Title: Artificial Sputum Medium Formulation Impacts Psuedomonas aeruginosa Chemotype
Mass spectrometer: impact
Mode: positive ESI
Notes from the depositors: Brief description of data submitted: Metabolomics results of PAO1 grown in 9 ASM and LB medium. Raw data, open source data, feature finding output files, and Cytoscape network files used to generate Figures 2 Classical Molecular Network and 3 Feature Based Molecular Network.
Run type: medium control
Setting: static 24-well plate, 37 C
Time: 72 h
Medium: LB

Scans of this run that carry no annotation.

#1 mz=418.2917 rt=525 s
mz = np.array([418.2940,306.1677,210.0794,111.0452,307.1684,414.0826,157.0858,112.0546,264.2609,190.1231,145.0641,143.0874,215.1805,135.1172])
RelativeIntensity = np.array([1000,150,117,59,57,54,53,49,48,47,45,44,43,42])

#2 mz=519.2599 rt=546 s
mz = np.array([519.2618,137.1357,137.1006,242.1531,123.0628,137.0566,517.3587,184.8866,362.1899,217.1967,157.0798,364.1766,189.1629,261.1503])
RelativeIntensity = np.array([1000,42,41,39,38,38,37,36,35,34,33,33,33,33])

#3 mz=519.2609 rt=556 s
mz = np.array([519.2612,386.1722,517.3635,157.0830,463.3100,381.2990,461.3206,368.1656,197.0777,308.1168,251.1400,403.3125,287.0525,89.0581])
RelativeIntensity = np.array([1000,226,162,74,60,47,41,40,39,36,34,33,31,30])

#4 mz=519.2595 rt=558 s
mz = np.array([519.2613,517.3672,386.1741,387.1736,381.2971,159.0657,463.3069,265.2531,479.2729,275.0534,258.1439,197.0794,287.0641,162.0592])
RelativeIntensity = np.array([1000,166,146,67,58,57,49,40,37,33,32,29,29,27])

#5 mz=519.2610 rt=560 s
mz = np.array([519.2626,479.2722,517.3612,401.2205,386.1806,259.9988,517.4276,179.0679,167.1391,305.0903,157.0780,280.2131,517.2193,110.1068])
RelativeIntensity = np.array([1000,112,100,39,33,28,26,25,24,24,24,24,24,23])

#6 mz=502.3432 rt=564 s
mz = np.array([502.3421,241.0983,374.1865,243.1128,375.1932,242.0923,361.1756,97.1030,232.0626,213.1481,485.7509,159.0651,215.1112,376.2028])
RelativeIntensity = np.array([1000,105,91,39,34,28,26,24,22,20,20,19,18,17])

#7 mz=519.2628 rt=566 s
mz = np.array([519.2618,517.3651,120.0791,298.3524,211.0859,259.1620,400.1764,377.3206,381.2913,428.2299,348.3018,254.1582,477.1192,503.4069])
RelativeIntensity = np.array([1000,110,30,26,25,25,25,25,25,25,24,23,23,23])

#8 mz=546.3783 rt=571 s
mz = np.array([546.3767,544.3600,434.2503,432.2386,435.2577,183.0633,490.3217,436.2629,137.0602,165.0889,376.1735,104.9986,255.0825,137.0859])
RelativeIntensity = np.array([1000,178,131,98,61,59,56,32,31,29,22,20,20,19])

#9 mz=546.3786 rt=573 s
mz = np.array([546.3763,183.0653,544.3646,434.2508,377.1948,165.0539,201.0745,489.3190,123.0428,255.0833,432.2412,227.0905,167.0725,490.3237])
RelativeIntensity = np.array([1000,248,198,176,100,97,84,57,53,50,49,46,39,39])

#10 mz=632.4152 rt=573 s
mz = np.array([632.4133,630.3956,572.3945,264.2672,211.0928,408.2340,573.4026,520.2863,290.1370,497.2834,169.0520,216.1095,305.1672,308.1525])
RelativeIntensity = np.array([1000,267,220,157,107,102,83,81,76,70,60,60,60,60])

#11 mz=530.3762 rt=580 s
mz = np.array([530.3751,269.1273,363.1775,417.2457,235.1129,307.1079,528.3196,460.1609,265.0934,528.5272,375.1678,139.0376,185.0818,125.0954])
RelativeIntensity = np.array([1000,118,44,26,23,22,22,21,20,19,18,18,18,17])

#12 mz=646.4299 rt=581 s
mz = np.array([646.4291,586.4109,280.1549,234.1499,644.4167,223.0962,262.1432,534.3060,587.4148,474.2845,264.2714,278.1361,362.1621,403.2569])
RelativeIntensity = np.array([1000,150,114,110,109,96,87,74,73,60,57,48,46,45])
